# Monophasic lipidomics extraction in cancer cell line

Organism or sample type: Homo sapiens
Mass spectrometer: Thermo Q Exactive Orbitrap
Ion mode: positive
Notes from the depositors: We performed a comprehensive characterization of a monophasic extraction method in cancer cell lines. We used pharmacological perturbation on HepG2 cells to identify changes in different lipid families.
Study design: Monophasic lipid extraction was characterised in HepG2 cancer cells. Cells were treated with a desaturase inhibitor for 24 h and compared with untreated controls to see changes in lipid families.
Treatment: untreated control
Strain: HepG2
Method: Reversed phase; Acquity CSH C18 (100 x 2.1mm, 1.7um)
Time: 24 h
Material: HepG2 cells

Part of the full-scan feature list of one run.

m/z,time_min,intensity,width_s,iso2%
850.555,8.28,1.6e6,7,-
881.594,8.30,3.3e6,5,-
911.563,8.30,2.7e6,9,-
863.564,8.30,1.8e6,6,-
717.594,8.30,7.2e5,4,-
784.018,8.30,6.6e5,5,-
918.607,8.31,1.1e6,4,-
773.164,8.31,4.9e5,9,-
810.006,8.31,3.7e5,9,-
524.504,8.33,4.5e6,4,11
506.493,8.33,3.0e6,5,-
601.494,8.33,1.1e6,5,-
750.505,8.33,1.0e6,5,-
772.023,8.33,8.2e5,9,-
611.610,8.33,5.8e5,3,-
526.430,8.33,3.2e5,7,-
794.564,8.35,5.4e6,11,-
702.588,8.35,5.2e6,5,-
774.544,8.35,3.2e6,6,-
826.555,8.35,9.3e5,13,-
892.547,8.35,9.3e5,7,-
804.553,8.37,5.4e6,6,-
601.520,8.37,4.3e6,7,-
864.574,8.37,3.7e6,7,22
810.538,8.37,2.4e6,9,-
717.562,8.37,2.3e6,9,-
655.567,8.37,1.9e6,6,-
829.645,8.37,1.6e6,9,22
915.599,8.37,1.3e6,6,-
780.493,8.37,9.6e5,7,-
843.655,8.37,8.2e5,6,-
895.607,8.37,8.0e5,18,-
269.099,8.37,6.8e5,20,-
811.214,8.37,5.7e5,10,-
859.690,8.37,5.3e5,7,-
614.484,8.37,2.7e5,5,-
832.581,8.38,3.3e6,12,-
1014.637,8.38,2.7e6,5,26
934.680,8.38,1.5e6,4,-
1040.656,8.38,1.3e6,5,-
762.564,8.38,9.8e5,6,-
960.695,8.38,8.3e5,4,-
884.479,8.38,7.5e5,10,-
937.575,8.38,6.8e5,5,-
602.500,8.38,4.7e5,5,-
618.555,8.38,2.6e5,9,-
630.510,8.40,2.3e6,6,8
848.617,8.40,2.0e6,14,-
928.635,8.40,1.2e6,5,-
888.642,8.40,8.0e5,5,-
724.526,8.40,5.7e5,5,-
848.552,8.40,5.4e5,7,-
842.574,8.40,4.6e5,11,-
564.535,8.40,3.6e5,10,-
923.661,8.40,2.8e5,7,-
265.143,8.40,2.6e5,10,-
897.708,8.40,2.6e5,9,-
512.416,8.40,2.0e5,7,-
768.590,8.42,3.3e6,11,14
776.545,8.42,2.5e6,13,-
280.162,8.42,2.2e6,48,-
804.613,8.42,1.4e6,7,-
860.541,8.42,1.3e6,6,23
678.506,8.42,1.1e6,6,-
392.287,8.42,7.2e5,22,-
536.504,8.42,7.1e5,5,-
554.516,8.42,6.9e5,5,-
613.521,8.42,5.5e5,5,-
854.639,8.42,4.3e5,7,-
808.636,8.42,4.2e5,5,-
841.643,8.42,3.8e5,5,-
868.659,8.42,2.7e5,4,-
626.524,8.42,2.3e5,5,-
665.496,8.42,2.2e5,7,-
744.590,8.44,5.3e6,6,-
704.559,8.44,4.0e6,6,-
836.541,8.44,3.6e6,9,-
776.518,8.44,2.1e6,5,-
354.285,8.44,9.9e5,21,-
858.525,8.44,5.0e5,4,-
853.640,8.44,4.8e5,4,-
852.513,8.44,3.0e5,4,-
482.405,8.44,2.5e5,13,-
867.529,8.44,2.1e5,4,-
366.264,8.46,1.7e6,10,-
522.598,8.46,1.4e6,6,9
301.141,8.46,5.2e5,10,-
380.279,8.46,5.2e5,7,-
538.520,8.46,4.1e5,5,-
492.405,8.46,3.8e5,5,-
424.364,8.46,2.9e5,15,-
438.379,8.46,2.8e5,10,-
391.284,8.47,2.6e6,42,-
478.389,8.47,8.7e5,13,-
643.566,8.47,5.4e5,5,-
338.342,8.47,5.1e5,18,-
802.560,8.47,5.1e5,12,-
737.578,8.49,3.4e6,5,-
920.620,8.49,2.0e6,9,-
656.526,8.49,1.7e6,5,-
886.633,8.49,1.7e6,7,-
714.588,8.49,1.4e6,5,-
703.574,8.49,9.8e5,12,-
927.533,8.51,1.7e6,7,-
655.568,8.51,1.2e6,9,-
820.619,8.51,1.1e6,4,-
915.597,8.51,9.9e5,8,-
674.514,8.51,9.9e5,5,-
976.682,8.53,2.8e6,6,-
730.575,8.53,2.6e6,6,-
990.699,8.53,1.2e6,7,-
786.158,8.53,1.0e6,5,-
647.559,8.53,7.1e5,5,-
724.528,8.54,3.2e6,5,-
785.166,8.54,2.6e6,7,-
783.995,8.54,1.4e6,6,-
871.686,8.54,1.2e6,6,-
856.581,8.54,9.9e5,6,-
915.712,8.54,9.6e5,5,-
341.305,8.54,8.7e5,6,-
780.636,8.54,7.7e5,9,-
852.573,8.54,6.4e5,8,-
563.505,8.54,4.9e5,6,-
904.542,8.56,1.3e6,5,-
706.573,8.56,1.0e6,10,-
780.592,8.56,1.0e6,5,-
897.641,8.56,8.4e5,5,-
822.536,8.56,7.5e5,6,-
629.497,8.56,5.6e5,7,-
832.583,8.58,4.4e6,5,-
753.587,8.58,3.7e6,5,-
790.535,8.58,2.5e6,5,-
617.550,8.58,2.5e6,5,-
918.688,8.58,1.4e6,4,-
495.440,8.58,5.4e5,4,-
750.541,8.60,3.2e6,6,-
998.646,8.60,2.4e6,6,-
627.534,8.60,1.2e6,8,-
530.478,8.60,7.4e5,3,-
854.526,8.62,3.5e6,5,-
772.525,8.62,2.7e6,4,-
243.005,8.62,1.5e6,5,-
865.699,8.62,9.7e5,4,-
770.603,8.62,9.0e5,6,-
242.055,8.62,5.9e5,4,-
821.672,8.64,1.1e6,4,-
551.502,8.64,7.7e5,4,-
866.585,8.65,1.6e6,8,-
798.539,8.67,2.8e6,9,-
605.552,8.69,4.4e6,7,-
880.548,8.69,2.3e6,9,-
840.577,8.70,5.7e6,7,-
761.156,8.70,4.3e6,4,-
772.076,8.70,2.3e6,7,-
865.579,8.71,4.0e6,8,-
890.586,8.71,3.3e6,7,-
864.569,8.71,2.6e6,6,-
761.456,8.71,2.1e6,8,-
861.705,8.71,1.8e6,7,-
744.603,8.74,1.4e6,4,-
643.567,8.76,2.2e6,4,-
783.638,8.76,2.1e6,12,-
651.536,8.78,2.5e6,5,-
746.575,8.80,6.1e6,5,-
787.169,8.80,4.7e6,8,-
601.519,8.80,3.7e6,4,-
813.603,8.80,2.8e6,4,-
788.174,8.80,2.5e6,5,-
638.608,8.80,1.2e6,4,-
786.047,8.82,2.3e6,5,-
666.507,8.82,2.0e6,20,-
732.591,8.82,1.5e6,7,-
797.593,8.82,1.4e6,5,-
764.519,8.83,3.2e6,6,-
824.560,8.83,2.1e6,8,-
873.703,8.83,1.1e6,6,-
560.503,8.83,9.5e5,5,-
862.634,8.85,5.8e6,7,24
891.592,8.85,3.8e6,8,-
906.563,8.85,2.5e6,12,-
800.609,8.85,2.0e6,7,-
625.627,8.85,1.3e6,4,-
639.638,8.85,6.5e5,4,-
731.609,8.86,1.3e6,19,-
668.617,8.86,1.1e6,7,-
627.535,8.88,4.7e6,6,-
794.593,8.88,4.3e6,4,-
855.661,8.88,2.0e6,5,-
769.484,8.88,1.5e6,4,-
869.674,8.88,1.2e6,4,-
777.562,8.88,8.8e5,4,-
605.551,8.90,3.6e6,6,10
657.584,8.90,1.1e6,6,-
806.512,8.90,9.4e5,5,-
551.503,8.90,6.7e5,14,-
799.543,8.90,5.8e5,6,-
761.140,8.90,4.5e5,4,-
756.586,8.90,3.4e5,4,-
934.639,8.92,4.0e6,7,18
818.604,8.92,3.1e6,5,-
